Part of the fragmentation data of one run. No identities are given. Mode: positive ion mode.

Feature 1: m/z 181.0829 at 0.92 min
181.0798 <100%> 163.0776 <24%> 165.1146 <22%> 103.0774 <21%> 165.0517 <18%> 97.0302 <18%> 95.0861 <18%> 162.0030 <18%> 159.9701 <17%> 135.0806 <17%> 172.0361 <16%> 131.9725 <14%> 137.0587 <14%> 136.0366 <13%> 138.0872 <13%> 107.0849 <13%> 106.0177 <12%> 97.9686 <12%> 163.1148 <10%> 165.0899 <10%> 153.0898 <10%> 109.0740 <10%> 157.9691 <10%> 174.1434 <10%> 143.9955 <9%> 138.0688 <9%> 177.9788 <8%> 164.1040 <4%>

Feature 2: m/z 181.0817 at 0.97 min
159.9687 <100%> 91.0548 <59%> 136.0794 <54%> 177.9813 <54%> 123.0476 <42%> 121.0983 <38%> 163.0023 <37%> 139.0501 <37%> 97.9801 <36%> 135.0686 <33%> 95.0839 <33%> 157.0529 <31%> 163.1075 <31%> 153.0892 <30%> 130.0696 <27%> 129.1016 <24%> 163.0760 <20%> 138.0533 <18%> 163.0572 <15%>

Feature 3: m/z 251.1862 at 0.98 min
117.0891 <100%> 235.1082 <93%> 251.1869 <47%> 115.0762 <44%> 180.0910 <34%> 166.0883 <31%> 101.0558 <30%> 183.0985 <29%> 235.2085 <27%> 101.0682 <24%> 234.1055 <24%> 233.1133 <24%> 146.0752 <22%> 235.1563 <21%> 159.0975 <21%> 101.0831 <21%> 165.0604 <20%> 141.0855 <19%> 207.0520 <18%> 83.0832 <17%> 204.1101 <16%> 207.0140 <16%> 187.0323 <16%> 166.8521 <15%> 173.1011 <14%> 101.8782 <13%> 151.0335 <12%> 165.1333 <11%> 207.1068 <11%> 211.0141 <10%>

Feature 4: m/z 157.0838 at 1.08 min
157.0813 <100%> 97.0639 <25%> 110.0634 <14%> 141.0872 <13%> 110.1006 <8%> 121.9441 <8%> 96.0546 <8%> 139.1090 <8%> 137.9736 <7%> 139.0737 <5%> 150.9546 <4%>

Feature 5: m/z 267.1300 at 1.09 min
267.1281 <100%> 251.1846 <30%> 209.0760 <20%> 115.0760 <17%> 249.1446 <17%> 251.1328 <12%> 249.0835 <11%> 262.0949 <9%> 249.1212 <9%> 117.0909 <9%> 252.1958 <8%> 123.0822 <8%> 237.0887 <7%> 95.0834 <7%> 242.9879 <7%> 264.0967 <7%> 133.0839 <7%> 206.1063 <7%> 141.0898 <7%> 177.0335 <7%> 192.1020 <7%> 221.1265 <7%> 223.0831 <6%> 120.0773 <6%> 231.1795 <6%> 207.0623 <6%> 203.0520 <6%> 248.9948 <5%> 248.0243 <5%> 239.1498 <4%>

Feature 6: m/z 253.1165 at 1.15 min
235.1098 <100%> 166.0836 <69%> 239.0734 <28%> 208.1137 <27%> 171.1335 <22%> 193.1322 <22%> 189.0020 <21%> 121.0409 <20%> 211.0576 <20%> 209.1491 <20%> 195.0967 <19%> 235.1569 <19%> 193.0849 <19%> 237.1702 <18%> 216.9403 <18%> 157.1278 <17%> 97.1020 <16%> 175.0905 <16%> 181.9960 <16%> 140.0696 <16%> 217.1254 <15%> 207.1191 <13%> 218.8581 <13%> 101.0576 <13%> 118.0941 <13%> 204.9386 <13%> 125.0571 <13%> 237.0715 <13%> 206.0959 <10%> 117.0877 <7%>

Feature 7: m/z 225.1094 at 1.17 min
225.1120 <100%> 135.0834 <13%> 83.0191 <12%> 206.0973 <11%> 207.1351 <11%> 207.1099 <11%> 114.0920 <10%> 206.0740 <10%> 111.0773 <9%> 110.0738 <9%> 95.0213 <9%> 167.0650 <9%> 153.0882 <8%> 91.0556 <7%> 164.0771 <6%> 190.1150 <6%> 109.0627 <6%> 191.1404 <5%> 147.1282 <5%> 191.1077 <4%> 163.0973 <4%>

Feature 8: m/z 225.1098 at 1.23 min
225.1117 <100%> 114.0908 <46%> 126.1002 <11%> 167.1100 <11%> 166.1206 <10%> 137.1315 <9%> 128.0713 <9%> 209.0890 <9%> 99.0406 <8%> 203.9945 <8%> 208.0894 <8%> 173.0811 <8%> 109.0641 <8%> 207.0189 <8%> 149.0959 <7%> 165.1306 <7%> 207.0419 <7%> 207.1221 <7%> 209.0368 <6%> 163.0970 <6%> 184.9888 <6%> 133.0613 <6%> 97.0633 <4%> 135.0656 <3%>

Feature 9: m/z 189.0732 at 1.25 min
146.0598 <100%> 189.0753 <28%> 144.0799 <23%> 118.0655 <13%> 145.0847 <9%> 147.0652 <5%> 143.1102 <4%> 143.0707 <4%> 132.0797 <4%> 133.1080 <3%> 152.9772 <3%> 130.1003 <3%> 162.0053 <3%> 131.0303 <3%> 173.0786 <3%> 132.1544 <3%> 171.1114 <3%> 172.1430 <3%> 119.0676 <3%> 135.0457 <3%> 111.0445 <2%> 86.0059 <2%> 172.0693 <2%> 115.0529 <2%> 144.0499 <2%>

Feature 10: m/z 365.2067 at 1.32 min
205.0963 <100%> 188.0709 <97%> 189.0738 <16%> 206.0998 <13%> 349.2555 <12%> 146.0562 <11%> 183.1005 <9%> 167.0714 <8%> 251.0924 <6%> 243.1000 <6%> 157.1299 <5%> 117.1037 <4%> 207.1145 <4%> 117.0888 <4%> 318.0633 <4%> 321.0876 <4%> 135.0440 <4%> 118.0645 <4%> 347.3085 <4%> 165.1412 <4%> 251.1156 <3%> 133.0832 <3%> 233.1789 <3%> 189.0453 <3%> 305.2056 <3%> 347.1056 <3%> 115.0843 <3%> 350.2719 <3%> 239.0147 <3%> 225.0025 <3%> 309.2082 <3%> 159.0854 <3%> 203.0626 <3%> 311.2666 <3%> 345.2356 <3%> 350.0590 <3%>

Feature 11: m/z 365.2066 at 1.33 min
188.0701 <100%> 205.0966 <71%> 349.2589 <18%> 189.0767 <16%> 206.1019 <14%> 146.0594 <11%> 157.1228 <7%> 99.0785 <7%> 183.0981 <7%> 167.0674 <6%> 205.1520 <5%> 363.2030 <4%> 159.0916 <4%> 349.1301 <4%> 235.0408 <3%> 218.0648 <3%> 137.0623 <3%> 176.0791 <3%> 250.0605 <3%> 170.0553 <3%> 207.1116 <2%> 209.1212 <2%> 99.0560 <2%> 167.1217 <2%> 175.1346 <2%> 143.1068 <2%> 215.1591 <2%> 181.0802 <2%> 321.2723 <2%>

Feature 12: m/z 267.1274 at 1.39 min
267.1314 <100%> 115.0794 <10%> 120.0787 <10%> 143.1108 <7%> 251.1886 <7%> 203.1024 <6%> 239.1503 <5%> 137.0852 <5%> 233.1519 <5%> 187.1120 <5%> 208.1547 <5%> 136.0680 <5%> 187.1461 <5%> 85.0626 <5%> 189.0790 <5%> 249.1316 <4%> 104.0782 <4%> 191.1329 <4%> 151.1509 <4%> 187.0797 <4%> 249.1784 <4%> 252.1987 <4%> 188.1179 <4%> 265.0850 <4%> 195.1307 <4%> 173.0829 <4%> 114.0893 <4%> 209.1228 <4%> 193.1209 <4%> 248.0586 <4%> 249.0889 <4%> 229.0296 <4%> 231.1324 <3%> 87.0609 <3%> 192.0430 <3%> 264.8434 <2%>

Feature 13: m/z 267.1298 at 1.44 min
267.1306 <100%> 221.0377 <12%> 115.0752 <11%> 249.1754 <11%> 251.1328 <10%> 251.1854 <10%> 101.0508 <9%> 207.0988 <8%> 109.0641 <8%> 119.0861 <8%> 222.1237 <7%> 249.0803 <7%> 249.0934 <7%> 236.0625 <7%> 197.0440 <7%> 231.1706 <7%> 166.0850 <7%> 225.1050 <6%> 163.1098 <6%> 143.1157 <6%> 152.1053 <6%> 117.0886 <6%> 141.0923 <5%> 139.0781 <5%> 167.0819 <5%> 173.0925 <5%> 244.0256 <5%> 262.0401 <5%> 113.0641 <4%> 209.1131 <4%> 263.0237 <4%> 177.0825 <4%> 231.0742 <4%> 176.1253 <4%> 191.0998 <4%> 231.0917 <4%>

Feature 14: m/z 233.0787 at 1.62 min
233.0791 <100%> 231.1818 <17%> 140.0802 <10%> 111.0820 <9%> 132.1013 <6%> 215.2368 <6%> 185.1246 <6%> 155.0706 <6%> 133.0855 <6%> 175.0617 <6%> 99.0460 <5%> 217.1093 <4%> 223.0500 <3%>

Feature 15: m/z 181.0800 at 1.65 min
124.0518 <100%> 165.0923 <50%> 99.0416 <30%> 159.9737 <26%> 123.0416 <24%> 95.0570 <22%> 97.0671 <20%> 158.1152 <18%> 123.0788 <18%> 137.1089 <17%> 155.0819 <15%> 76.9717 <14%> 145.0874 <13%> 99.0262 <13%> 132.9739 <13%> 133.0760 <9%>

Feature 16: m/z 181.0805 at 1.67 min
181.0772 <100%> 124.0536 <11%> 142.0586 <6%> 137.0949 <5%> 159.9738 <5%> 99.0443 <3%> 127.0752 <3%> 125.0678 <3%> 141.9558 <3%> 96.0567 <3%> 157.0235 <2%> 137.1229 <2%> 175.9840 <2%> 158.9619 <2%> 114.9549 <2%> 117.0714 <2%> 123.0458 <2%> 121.0271 <2%> 157.9784 <2%> 163.0388 <2%> 150.0449 <2%> 165.0894 <2%> 177.9757 <2%> 111.0827 <1%> 163.0868 <1%>

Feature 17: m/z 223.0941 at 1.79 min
223.0924 <100%> 131.0911 <2%> 206.0949 <2%> 187.0998 <2%> 207.1354 <2%> 121.0737 <2%> 159.0679 <2%> 133.0867 <2%> 171.0101 <2%> 110.0705 <2%> 147.1202 <2%> 196.0030 <2%> 97.0652 <2%> 97.0269 <2%> 193.1011 <2%> 195.0273 <1%> 205.1580 <1%> 163.0167 <1%> 205.1120 <1%> 158.9944 <1%> 84.0788 <1%> 176.1042 <1%> 182.1238 <1%> 193.0720 <1%> 184.0667 <1%>

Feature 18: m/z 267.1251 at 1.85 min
267.1272 <100%> 251.1839 <28%> 98.9723 <9%> 103.0374 <9%> 207.1411 <8%> 99.0544 <8%> 252.0568 <7%> 265.1824 <6%> 151.1133 <6%> 135.1210 <6%> 85.0634 <6%> 152.0628 <6%> 150.9826 <6%> 201.0849 <5%> 215.1401 <5%> 249.1272 <5%> 249.1703 <5%> 220.1055 <5%> 265.1340 <5%> 115.0734 <5%> 191.1080 <5%> 203.0994 <5%> 233.1217 <5%> 187.0273 <4%> 213.1408 <4%> 252.1947 <4%> 248.0837 <4%> 167.0014 <4%> 207.1108 <4%> 85.0263 <4%> 211.7799 <3%> 221.1402 <3%> 240.0621 <3%> 265.3199 <3%> 197.0496 <3%> 207.0722 <3%>

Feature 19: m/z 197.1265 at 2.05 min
197.1285 <100%> 181.0837 <58%> 179.1293 <23%> 169.1337 <13%> 93.0685 <11%> 151.0963 <11%> 164.0433 <11%> 180.1555 <10%> 179.1030 <10%> 154.0887 <9%> 161.0971 <9%> 137.0945 <9%> 85.0296 <9%> 95.0471 <8%> 181.1260 <8%> 125.0604 <8%> 177.0384 <8%> 107.0493 <7%> 178.0541 <7%> 127.1081 <7%> 166.0623 <6%> 81.0671 <6%> 135.0804 <6%> 180.1089 <5%> 137.0573 <5%> 151.1186 <4%> 111.0849 <4%> 153.0949 <4%>

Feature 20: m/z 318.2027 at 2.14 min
318.2005 <100%> 200.1013 <36%> 300.1856 <26%> 116.0688 <23%> 159.0761 <17%> 182.0552 <9%> 143.1068 <8%> 194.0590 <8%> 149.0630 <8%> 253.1050 <8%> 219.0957 <7%> 201.1036 <7%> 139.0390 <6%> 237.1344 <6%> 214.1016 <6%> 210.0816 <6%> 250.0867 <6%> 182.0867 <6%> 137.0668 <6%> 265.1430 <6%> 254.1339 <6%> 151.0731 <6%> 151.0896 <5%> 257.1141 <5%> 128.0706 <5%> 228.1033 <5%> 253.1388 <5%> 225.2195 <5%> 127.0817 <5%> 185.0767 <5%> 197.0776 <5%> 199.1446 <5%> 262.1364 <5%> 162.0565 <5%> 179.0332 <5%> 115.0826 <5%>

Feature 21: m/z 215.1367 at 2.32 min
215.1386 <100%> 155.1049 <24%> 198.1477 <9%> 181.0846 <6%> 168.0740 <6%> 197.1198 <4%> 156.1125 <3%> 137.0978 <3%> 139.0723 <3%> 154.1222 <3%> 179.1129 <2%> 163.0744 <2%> 154.0977 <2%> 152.0758 <2%> 193.0281 <2%> 121.0890 <2%> 155.1308 <2%> 151.0966 <2%> 111.0820 <2%> 95.0827 <2%> 196.1027 <2%> 199.1511 <2%> 124.0758 <2%> 107.0861 <2%> 181.1183 <2%> 126.1322 <2%> 149.0647 <2%> 157.0872 <1%> 197.0818 <1%> 201.1084 <1%> 170.0785 <1%> 119.0838 <1%> 167.0755 <1%> 196.0858 <1%> 169.1213 <1%> 199.0924 <1%>

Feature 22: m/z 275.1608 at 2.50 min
202.0857 <100%> 275.1593 <89%> 241.1429 <67%> 159.0914 <49%> 259.1600 <48%> 223.1311 <41%> 165.0921 <38%> 273.1657 <31%> 257.2448 <30%> 184.0765 <28%> 160.0921 <23%> 137.0626 <23%> 183.1030 <22%> 160.0587 <21%> 142.0509 <19%> 203.1036 <18%> 199.0964 <18%> 257.1396 <18%> 196.1334 <16%> 209.1186 <15%> 205.1210 <14%> 99.0483 <14%> 181.0867 <14%> 168.0794 <13%> 237.0933 <13%> 93.0669 <13%> 133.0606 <12%> 149.0945 <12%> 241.1088 <12%> 141.0585 <12%> 199.1506 <12%> 216.1304 <11%> 255.1626 <11%> 89.0319 <11%> 229.0180 <11%> 110.0733 <11%>

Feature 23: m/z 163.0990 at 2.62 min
163.0991 <100%> 131.0488 <17%> 160.0755 <10%> 158.0588 <5%> 161.0832 <5%> 108.0796 <5%> 95.0876 <4%> 113.0568 <4%> 122.0995 <4%> 93.0362 <3%> 151.0710 <3%> 105.0371 <3%> 137.1213 <3%> 130.0664 <3%> 136.1071 <3%> 109.1020 <2%> 144.0786 <2%> 146.0569 <2%> 135.0761 <2%> 148.0438 <2%>

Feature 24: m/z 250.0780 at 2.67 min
191.1030 <100%> 250.0766 <33%> 193.0596 <18%> 214.1101 <11%> 117.0880 <9%> 201.0043 <9%> 202.0700 <9%> 107.0466 <9%> 231.1263 <9%> 107.0831 <8%> 175.0949 <8%> 185.1167 <7%> 167.1050 <7%> 213.1112 <7%> 233.1214 <7%> 111.0445 <7%> 128.0211 <6%> 211.0725 <6%> 185.0380 <6%> 223.0654 <6%> 143.0876 <5%> 189.0970 <5%> 149.0614 <5%> 101.0597 <5%> 116.9807 <5%> 131.0478 <5%> 157.0918 <5%> 189.0081 <5%> 208.0944 <5%> 238.1177 <5%> 231.0706 <5%> 197.0436 <5%> 154.0938 <5%> 225.0902 <5%> 175.1300 <4%> 195.1363 <4%>

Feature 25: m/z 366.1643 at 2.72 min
234.1236 <100%> 235.1283 <11%> 366.1663 <7%> 117.0891 <6%> 349.2574 <4%> 279.1284 <3%> 99.0765 <3%> 101.0594 <3%> 157.1225 <3%> 113.0702 <3%> 331.1280 <3%> 105.0511 <3%> 95.0872 <2%> 329.2013 <2%> 331.1946 <2%> 209.1170 <2%> 364.1695 <2%> 247.1481 <2%> 311.1877 <2%> 347.1628 <2%> 155.0723 <2%> 143.1057 <2%> 165.0843 <2%> 307.1454 <2%> 328.2087 <2%> 275.1981 <2%> 162.0688 <2%>

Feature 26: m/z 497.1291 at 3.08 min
181.0496 <100%> 267.1564 <45%> 343.1037 <19%> 182.0541 <16%> 268.1584 <15%> 325.0925 <9%> 253.1381 <8%> 199.0620 <7%> 495.2690 <6%> 495.2224 <6%> 297.1509 <4%> 495.1867 <4%> 145.0505 <3%> 267.1108 <3%> 313.0935 <3%> 193.0876 <3%> 227.1258 <3%> 434.2335 <3%> 342.1454 <3%> 217.1523 <3%> 494.2582 <3%> 225.1076 <3%> 207.0971 <3%> 295.1530 <3%> 189.0916 <3%> 251.1012 <2%> 193.1573 <2%> 155.0688 <2%> 123.0483 <2%> 271.0965 <2%> 417.6688 <2%> 372.1510 <2%> 476.2885 <2%> 270.2288 <2%> 322.1299 <2%> 127.0403 <2%>

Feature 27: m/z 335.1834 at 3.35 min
335.1826 <100%> 149.0600 <12%> 283.1492 <9%> 317.1841 <8%> 227.1214 <6%> 163.1109 <6%> 333.1671 <6%> 151.1110 <6%> 317.1611 <6%> 285.0652 <6%> 181.1259 <5%> 300.1965 <5%> 236.0566 <5%> 251.1235 <5%> 319.2052 <5%> 262.1910 <5%> 301.1567 <5%> 105.0318 <5%> 111.0764 <5%> 220.0771 <4%> 194.0872 <4%> 241.0850 <4%> 271.0572 <4%> 106.0401 <4%> 284.1568 <4%> 221.1100 <4%> 289.0649 <4%> 176.1258 <4%> 230.0677 <4%> 318.1729 <4%> 145.0891 <4%> 177.1091 <4%> 299.1542 <4%> 217.1081 <4%> 228.1221 <4%> 239.1003 <4%>

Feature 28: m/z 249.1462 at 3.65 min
249.1445 <100%> 123.1197 <6%> 117.0890 <4%> 97.0617 <4%> 175.1324 <4%> 163.1135 <4%> 231.1049 <3%> 232.1090 <3%> 158.1073 <3%> 209.1172 <3%> 191.1108 <3%> 147.0590 <3%> 233.1523 <2%> 219.0960 <2%> 190.1214 <2%> 221.0923 <2%> 231.1372 <2%> 197.1363 <2%> 191.1384 <2%> 131.0506 <2%> 84.0795 <2%> 229.1064 <2%> 99.0797 <2%> 231.9700 <2%> 133.1093 <2%> 147.1139 <2%> 157.1260 <2%> 192.1343 <2%> 193.0852 <2%> 227.0251 <2%> 186.1002 <1%> 91.0577 <1%> 156.0929 <1%> 161.9595 <1%> 119.0780 <1%>

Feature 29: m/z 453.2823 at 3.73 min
453.2823 <100%> 451.2677 <62%> 435.2751 <9%> 393.2247 <8%> 433.2587 <7%> 433.2258 <5%> 189.1125 <4%> 419.2094 <4%> 415.2550 <3%> 225.1121 <3%> 417.2151 <3%> 323.1890 <3%> 335.1951 <3%> 331.1250 <3%> 249.1465 <3%> 161.0938 <3%> 209.1188 <3%> 434.2571 <3%> 175.1098 <3%> 223.1333 <3%> 259.1678 <3%> 435.2181 <3%> 335.1476 <3%> 227.1416 <3%> 295.1537 <3%> 401.2275 <2%> 263.1586 <2%> 352.1772 <2%> 341.0954 <2%> 181.0486 <2%> 281.1044 <2%> 229.1223 <2%> 99.0427 <2%> 192.0984 <2%> 416.1761 <2%> 107.0817 <2%>

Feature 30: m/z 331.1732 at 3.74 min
149.0605 <100%> 313.1645 <31%> 295.1878 <22%> 125.0962 <10%> 295.1614 <9%> 315.1187 <8%> 189.1160 <7%> 105.0320 <7%> 329.1875 <7%> 277.1791 <7%> 279.1954 <7%> 150.0656 <7%> 167.0709 <6%> 297.1993 <6%> 169.0889 <6%> 97.0639 <6%> 243.1010 <6%> 143.1055 <5%> 311.2306 <5%> 314.1613 <5%> 143.0707 <5%> 271.0941 <5%> 175.1102 <5%> 275.1977 <5%> 127.1095 <5%> 153.0948 <5%> 297.1701 <4%> 151.1094 <4%> 296.1998 <4%> 125.0574 <4%> 151.0360 <4%> 277.1436 <4%> 225.1172 <4%> 296.1612 <4%> 171.0993 <4%> 294.1681 <4%>

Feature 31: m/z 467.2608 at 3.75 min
467.2623 <100%> 465.2433 <47%> 309.1667 <19%> 465.2032 <17%> 465.2851 <16%> 251.1232 <13%> 293.1354 <9%> 123.0838 <8%> 107.0507 <7%> 351.1772 <7%> 108.0511 <7%> 411.2275 <6%> 245.1416 <6%> 263.1265 <6%> 333.1734 <6%> 284.1736 <6%> 251.0834 <5%> 265.1454 <5%> 351.2118 <5%> 173.0554 <5%> 331.1921 <5%> 223.0926 <5%> 449.3062 <5%> 307.1639 <5%> 308.1727 <4%> 373.1941 <4%> 246.1469 <4%> 449.2514 <4%> 157.1259 <4%> 175.1000 <4%> 234.0864 <4%> 450.2516 <4%> 464.2607 <4%> 141.0878 <4%> 285.1727 <4%> 408.2096 <4%>

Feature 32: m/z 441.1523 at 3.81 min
441.1521 <100%> 439.2738 <34%> 439.2277 <22%> 438.2531 <15%> 125.0968 <14%> 165.0595 <13%> 422.2548 <12%> 404.2444 <12%> 185.1346 <12%> 245.1360 <11%> 291.1254 <11%> 149.0963 <10%> 163.1104 <10%> 406.2315 <10%> 397.1691 <9%> 421.2328 <9%> 191.1373 <9%> 424.2392 <8%> 425.3018 <8%> 183.1025 <8%> 201.1137 <8%> 228.1220 <8%> 139.0580 <7%> 239.0920 <7%> 291.1728 <7%> 145.0627 <7%> 209.1258 <7%> 233.0841 <7%> 95.0836 <7%> 173.0616 <7%> 255.0383 <7%> 203.1397 <7%> 221.0676 <7%> 275.1383 <7%> 296.0952 <7%> 129.0509 <6%>

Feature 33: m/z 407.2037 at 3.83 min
407.2037 <100%> 251.1253 <31%> 405.1897 <25%> 293.1319 <11%> 405.2246 <11%> 371.2029 <10%> 141.0900 <9%> 405.2736 <9%> 233.0775 <8%> 237.1125 <8%> 85.0642 <8%> 351.1767 <7%> 373.1917 <7%> 389.2371 <7%> 235.1276 <7%> 167.0732 <6%> 183.1110 <5%> 233.1151 <5%> 265.1431 <5%> 99.0806 <5%> 203.1154 <5%> 369.2352 <5%> 229.1023 <5%> 157.1192 <5%> 299.1330 <4%> 327.1896 <4%> 391.2522 <4%> 271.1662 <4%> 252.1304 <4%> 245.1376 <4%> 390.1900 <4%> 143.1108 <4%> 162.0725 <4%> 185.1178 <4%> 159.0981 <4%> 349.2038 <4%>

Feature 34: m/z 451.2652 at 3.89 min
451.2656 <100%> 449.2536 <30%> 435.2667 <7%> 183.1013 <6%> 433.2445 <6%> 413.2169 <5%> 107.0827 <5%> 227.1246 <4%> 89.0578 <4%> 179.1071 <3%> 337.0999 <3%> 391.2079 <3%> 335.1441 <3%> 336.1841 <3%> 377.1961 <3%> 415.2378 <3%> 115.0754 <3%> 155.1089 <3%> 137.0562 <3%> 335.1835 <3%> 431.2266 <3%> 181.0495 <3%> 388.1458 <3%> 128.0816 <3%> 163.1084 <3%> 294.1453 <2%> 396.2841 <2%> 209.0824 <2%> 131.0887 <2%> 245.1337 <2%> 297.1193 <2%> 379.2715 <2%> 155.0754 <2%> 189.1115 <2%> 228.1676 <2%> 374.1787 <2%>

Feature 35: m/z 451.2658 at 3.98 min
451.2647 <100%> 449.2503 <52%> 431.2296 <9%> 335.1816 <8%> 251.1618 <8%> 432.2427 <8%> 417.2612 <6%> 177.0894 <6%> 309.1722 <6%> 393.2305 <6%> 245.1409 <5%> 183.0990 <5%> 247.1289 <5%> 433.2651 <5%> 311.1849 <5%> 277.1492 <4%> 391.2112 <4%> 289.1447 <4%> 223.1347 <4%> 435.2768 <4%> 305.1701 <4%> 125.0948 <3%> 387.1743 <3%> 203.1030 <3%> 399.2458 <3%> 191.1047 <3%> 249.1080 <3%> 406.6681 <3%> 149.0967 <3%> 397.2445 <3%> 267.1515 <3%> 448.2812 <3%> 285.1503 <3%> 148.0483 <3%> 231.1313 <3%> 248.1680 <2%>

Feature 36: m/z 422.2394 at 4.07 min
387.1996 <100%> 243.1193 <51%> 385.2234 <48%> 227.1273 <33%> 245.1381 <31%> 403.2564 <25%> 407.3012 <23%> 420.2469 <23%> 217.1054 <21%> 386.2273 <21%> 157.1217 <20%> 228.1352 <18%> 351.2190 <17%> 199.0953 <17%> 217.1407 <17%> 261.1437 <16%> 405.2434 <16%> 155.1042 <16%> 149.0958 <15%> 404.2453 <15%> 99.0834 <15%> 213.1104 <14%> 176.1195 <14%> 323.1534 <14%> 405.2088 <14%> 329.2014 <13%> 419.2432 <13%> 407.1992 <12%> 243.1579 <12%> 209.1163 <12%> 363.2057 <12%> 167.1040 <11%> 403.2121 <11%> 165.1292 <11%> 388.2058 <11%> 231.1245 <11%>

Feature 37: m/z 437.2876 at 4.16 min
437.2863 <100%> 435.2696 <45%> 435.2358 <22%> 419.2730 <6%> 174.0971 <3%> 209.1180 <3%> 377.2304 <3%> 417.2680 <2%> 181.0859 <2%> 193.1252 <2%> 418.2657 <2%> 177.0907 <2%> 121.1018 <2%> 319.1510 <2%> 125.0926 <2%> 263.0868 <2%> 339.1785 <2%> 401.2079 <2%> 273.1902 <2%> 417.3391 <2%> 435.7418 <2%> 133.0999 <2%> 288.1239 <2%> 187.0798 <2%> 167.0703 <2%> 233.0536 <2%> 127.0758 <2%> 420.2557 <2%> 401.2614 <2%> 417.2131 <2%> 169.1011 <2%> 249.1704 <2%> 234.0445 <1%> 207.0636 <1%> 275.2007 <1%> 123.0784 <1%>

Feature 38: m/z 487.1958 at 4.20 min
325.1425 <100%> 326.1461 <24%> 177.0550 <10%> 133.0638 <7%> 451.2660 <6%> 191.0703 <6%> 178.0625 <4%> 327.1476 <4%> 231.1016 <4%> 163.1090 <4%> 179.0699 <3%> 185.0931 <3%> 167.1051 <3%> 261.1149 <3%> 245.0787 <3%> 161.0958 <3%> 187.0780 <3%> 271.0947 <2%> 433.2662 <2%> 193.0822 <2%> 485.2969 <2%> 227.1267 <2%> 267.1581 <2%> 484.2990 <2%>

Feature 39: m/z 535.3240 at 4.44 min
535.3238 <100%> 533.3112 <45%> 419.2381 <8%> 193.1222 <7%> 161.0596 <7%> 497.3436 <6%> 475.2728 <6%> 319.1563 <6%> 123.0417 <6%> 267.1623 <5%> 500.3181 <5%> 447.2491 <5%> 275.1577 <5%> 277.1350 <5%> 245.1371 <5%> 327.1234 <5%> 167.1024 <5%> 517.3210 <5%> 233.1503 <4%> 279.1675 <4%> 125.0935 <4%> 251.1237 <4%> 479.2899 <4%> 391.2435 <4%> 307.1895 <4%> 201.1271 <4%> 249.1458 <4%> 497.2331 <4%> 461.3304 <4%> 532.3989 <4%> 249.0992 <4%> 341.1375 <4%> 498.3507 <4%> 499.2614 <4%> 143.1031 <4%> 477.2514 <4%>

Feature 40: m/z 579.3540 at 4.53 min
579.3538 <100%> 577.3351 <70%> 463.2633 <13%> 576.3097 <9%> 363.2245 <7%> 541.3466 <7%> 267.1603 <7%> 543.3234 <7%> 323.1538 <6%> 337.1066 <6%> 525.3104 <5%> 563.3557 <5%> 361.1923 <5%> 560.3589 <5%> 521.3133 <5%> 309.1326 <5%> 337.1643 <4%> 193.1188 <4%> 175.0770 <4%> 347.2142 <4%> 353.1901 <4%> 393.2152 <4%> 526.3123 <4%> 561.2834 <4%> 339.1698 <4%> 191.1076 <4%> 480.2648 <4%> 564.3442 <4%> 281.1735 <4%> 561.3568 <4%> 111.0791 <4%> 503.2991 <4%> 541.3102 <4%> 110.0744 <4%> 167.0706 <4%> 527.2462 <4%>

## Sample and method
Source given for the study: Homo sapiens
Mass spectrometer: maXis
Preparation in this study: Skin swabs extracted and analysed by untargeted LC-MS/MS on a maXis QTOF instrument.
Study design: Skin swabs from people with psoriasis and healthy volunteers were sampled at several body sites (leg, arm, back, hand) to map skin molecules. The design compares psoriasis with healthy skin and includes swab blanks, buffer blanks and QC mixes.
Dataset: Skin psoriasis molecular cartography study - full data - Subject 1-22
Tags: Skin, Psoriasis
Repository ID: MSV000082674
